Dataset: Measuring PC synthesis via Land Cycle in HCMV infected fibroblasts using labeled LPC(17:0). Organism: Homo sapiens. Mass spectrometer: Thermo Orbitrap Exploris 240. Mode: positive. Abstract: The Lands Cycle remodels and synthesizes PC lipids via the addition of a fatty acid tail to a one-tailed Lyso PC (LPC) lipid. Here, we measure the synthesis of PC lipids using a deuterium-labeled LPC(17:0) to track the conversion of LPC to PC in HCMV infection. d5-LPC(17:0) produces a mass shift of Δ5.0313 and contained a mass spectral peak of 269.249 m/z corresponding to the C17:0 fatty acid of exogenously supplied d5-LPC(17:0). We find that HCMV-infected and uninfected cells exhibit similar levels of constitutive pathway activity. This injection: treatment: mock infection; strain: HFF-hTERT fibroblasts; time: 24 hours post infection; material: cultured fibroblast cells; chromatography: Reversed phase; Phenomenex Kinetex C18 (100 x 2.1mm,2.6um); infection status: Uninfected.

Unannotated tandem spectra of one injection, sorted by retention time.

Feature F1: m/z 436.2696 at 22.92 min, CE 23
50.9606	867
72.0417	851
98.8945	829
107.8770	931
115.0860	999
125.8881	770
172.0272	997
198.0542	838

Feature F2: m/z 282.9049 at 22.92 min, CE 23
103.8931	663
104.1051	890
155.8238	624
202.0654	999
203.8546	629
279.3282	609

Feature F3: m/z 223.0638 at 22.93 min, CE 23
51.0522	214
202.0656	359
223.0636	999

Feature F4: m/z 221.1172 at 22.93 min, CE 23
90.9767	240
221.1173	999

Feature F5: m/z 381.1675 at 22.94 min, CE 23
97.9186	49
117.0206	45
125.0209	54
132.8561	52
276.8863	51
381.1669	999

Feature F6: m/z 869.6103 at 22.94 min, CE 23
92.9122	337
107.9674	375
119.1320	345
511.1965	385
598.1001	387
708.5438	999
860.4914	374
869.6057	490

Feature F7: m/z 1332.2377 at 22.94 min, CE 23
223.2004	866
316.9104	832
324.1663	723
386.8907	856
466.1774	871
507.5545	830
530.4600	903
960.7653	999
1294.3889	794

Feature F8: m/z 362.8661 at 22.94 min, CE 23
197.0543	805
206.9701	562
206.9845	615
233.0548	999
294.8779	901

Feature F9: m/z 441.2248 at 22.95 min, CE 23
72.0256	35
75.9935	37
175.0306	43
232.0298	37
345.2477	38
441.2245	999

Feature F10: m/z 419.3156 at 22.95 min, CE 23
87.9101	774
115.1061	851
169.7924	858
217.0123	864
298.1441	999

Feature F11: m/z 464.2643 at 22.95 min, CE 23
51.2267	804
69.3010	797
79.5690	905
88.9782	999
99.7094	976
144.7221	768
203.0701	770
226.6844	764
326.4097	717
331.4816	735
362.3107	906

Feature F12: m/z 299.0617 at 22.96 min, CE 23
113.0279	580
220.8705	506
225.1271	546
299.0627	999

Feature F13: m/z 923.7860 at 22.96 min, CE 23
193.7920	104
215.2266	111
592.2544	115
706.4431	108
814.1692	116
923.7877	999

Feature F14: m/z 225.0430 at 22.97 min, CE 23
104.0815	289
143.1688	282
152.0371	275
164.7941	264
225.0432	999

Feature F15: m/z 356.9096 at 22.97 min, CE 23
73.0472	999
82.0093	876
272.8583	829

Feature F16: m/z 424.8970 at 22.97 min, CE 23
179.8303	999

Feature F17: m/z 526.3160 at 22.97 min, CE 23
64.9426	931
117.9966	975
197.7863	999
234.0556	881
329.2854	900
336.1120	919
365.2098	988
433.0792	905

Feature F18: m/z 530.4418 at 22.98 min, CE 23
58.9221	896
65.4153	842
65.8179	897
74.6372	947
74.7634	977
78.6534	821
81.2776	975
81.3805	838
103.6535	999
239.3793	867
419.4914	894
485.5267	900

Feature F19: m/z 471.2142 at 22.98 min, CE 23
60.2961	194
119.5512	186
196.6512	171
439.7959	171
471.2134	999

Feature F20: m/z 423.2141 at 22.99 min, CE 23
55.0493	80
122.1184	64
182.1263	71
261.7124	80
269.8348	70
276.9663	64
332.7231	69
423.2142	999

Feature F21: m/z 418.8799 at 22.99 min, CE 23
51.8130	837
53.2236	762
58.7901	834
75.8230	843
78.1413	925
80.0285	882
81.2573	871
93.6949	902
102.6844	831
135.4597	922
266.0063	999
281.4048	911
417.0830	922

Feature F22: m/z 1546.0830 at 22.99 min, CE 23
151.8910	727
243.2103	681
294.0518	889
355.1208	737
407.4312	804
432.0146	769
611.1746	754
1170.6332	800
1285.8706	999

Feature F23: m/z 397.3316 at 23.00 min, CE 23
81.0700	226
89.0208	173
186.8620	166
200.0622	196
264.9681	200
329.8278	169
337.6534	169
397.3311	999

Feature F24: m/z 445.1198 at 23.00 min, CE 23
58.9740	327
117.1343	369
272.2622	331
288.8026	388
359.0286	999
369.8318	391
402.4337	391
405.9141	363
433.2275	372

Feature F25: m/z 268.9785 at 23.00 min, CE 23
103.1342	999
108.1157	890
206.0276	977
241.2559	922

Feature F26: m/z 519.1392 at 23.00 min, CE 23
108.9662	774
195.8479	930
247.2075	790
299.0611	999
309.1768	746

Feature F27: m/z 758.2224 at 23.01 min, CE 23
91.0573	74
98.0625	46
149.0451	109
167.0557	128
221.0848	136
225.0432	137
239.0944	215
281.0506	325
295.1037	82
299.0617	999
301.0346	44
341.0173	117
355.0699	544
359.0286	374
415.0071	67
415.0361	375
422.7716	45
429.0890	651
503.1075	633
635.5221	56
758.2300	56

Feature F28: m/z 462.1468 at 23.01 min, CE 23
90.0950	669
98.0078	742
100.0474	790
296.1965	720
296.2337	999
337.9107	673
356.1347	713

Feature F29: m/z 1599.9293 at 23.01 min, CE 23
151.8416	815
251.1523	946
275.8656	787
1319.5601	956
1392.6831	999
1569.2836	950

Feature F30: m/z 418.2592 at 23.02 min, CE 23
50.9664	702
97.9461	749
119.1003	802
292.8223	999
312.2311	811
348.8410	801
391.1672	728

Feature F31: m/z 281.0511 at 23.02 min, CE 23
88.9518	410
95.9506	420
132.1604	428
281.0522	999

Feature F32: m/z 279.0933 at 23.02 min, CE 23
56.0708	263
81.9239	230
116.0474	261
116.9380	236
131.9633	224
198.8972	274
228.1737	273
245.9855	280
279.0932	999

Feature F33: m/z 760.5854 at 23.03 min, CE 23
92.0895	144
167.0557	179
184.0736	450
216.9694	149
221.0841	166
225.0434	145
281.0519	317
299.0624	999
300.0630	572
301.0603	474
355.0710	247
356.0718	268
357.0689	380
359.0292	328
360.0290	286
361.0265	390
415.0365	284
416.0401	261
417.0352	409
429.0909	373
430.0900	255
431.0882	405
503.1073	208
504.1078	218
505.1063	636
506.1035	146
564.6293	140
617.9282	149

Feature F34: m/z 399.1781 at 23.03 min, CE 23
50.9837	21
57.8886	19
81.0387	18
85.8813	18
118.9481	20
127.8745	19
244.9276	20
399.1778	999

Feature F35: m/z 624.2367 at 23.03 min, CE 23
82.0881	965
104.0099	999
150.1541	981
230.1223	950

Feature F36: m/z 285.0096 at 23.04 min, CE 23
53.0195	817
161.9537	999

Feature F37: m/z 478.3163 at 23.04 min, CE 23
62.0776	711
67.9249	856
70.1044	999
71.9431	748
73.0822	821
135.0162	832
296.3097	858

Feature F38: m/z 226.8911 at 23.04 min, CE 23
153.8976	483
169.1484	449
202.8102	429
226.8909	999

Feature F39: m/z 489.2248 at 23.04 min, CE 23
74.9277	63
80.9632	70
91.0193	79
132.1729	68
200.1219	63
202.9504	68
400.9811	65
418.9974	69
447.9521	80
489.2248	999

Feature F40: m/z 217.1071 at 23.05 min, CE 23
122.9668	198
155.0701	221
163.9341	196
217.1082	999

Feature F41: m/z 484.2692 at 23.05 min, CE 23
56.0041	408
101.8510	388
125.8349	505
448.4668	423
484.2752	999

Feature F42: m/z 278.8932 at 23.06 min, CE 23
54.8680	821
57.7838	832
59.7920	915
67.3391	999
74.9671	823
84.2177	896
178.7278	782
201.7285	882
204.0329	825
264.6361	998

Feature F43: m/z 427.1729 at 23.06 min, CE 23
298.2785	164
332.3237	145
334.9464	127
402.8966	162
427.1722	999

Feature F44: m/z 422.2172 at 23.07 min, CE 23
53.0585	999
115.0628	888
119.1084	841
225.8691	840
264.3096	907
268.9751	921
300.7350	910

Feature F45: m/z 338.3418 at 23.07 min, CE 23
65.9169	300
75.3806	310
76.8675	260
83.6777	330
127.5276	315
150.2374	326
155.4838	323
237.8102	253
338.3418	999

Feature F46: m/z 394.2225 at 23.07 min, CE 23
53.6824	774
58.6095	787
75.9910	763
78.2661	799
82.1757	779
115.5879	723
171.0017	817
192.6534	746
294.8872	999

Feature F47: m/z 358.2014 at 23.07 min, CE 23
59.9710	880
59.9830	857
104.1190	972
353.2871	999

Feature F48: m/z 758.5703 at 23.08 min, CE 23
80.9479	38
88.0881	35
121.1120	34
123.0781	39
149.0452	112
167.0559	100
221.0843	208
225.0435	123
239.0950	213
281.0514	346
295.1032	63
299.0617	999
300.0616	176
327.8838	36
341.0187	112
355.0704	435
356.0718	102
359.0285	444
360.0301	56
373.0805	42
415.0360	375
416.0378	91
429.0880	569
429.1184	45
430.0903	174
468.2820	36
503.1070	515
504.1085	226

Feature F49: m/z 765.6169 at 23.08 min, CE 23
168.3638	794
170.4487	803
184.0734	999
187.4136	743
254.0530	796
281.6805	785
468.7658	768

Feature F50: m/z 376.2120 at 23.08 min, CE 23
50.4653	852
54.1033	921
55.8218	860
67.1942	884
76.4793	998
78.8654	897
85.6167	959
100.4434	883
108.5949	840
109.6592	866
128.1746	999
197.0487	944
219.8807	929
316.5623	839
357.7342	860

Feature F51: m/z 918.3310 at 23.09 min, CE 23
161.4644	635
173.5169	678
217.7527	779
325.1133	999
460.2271	747
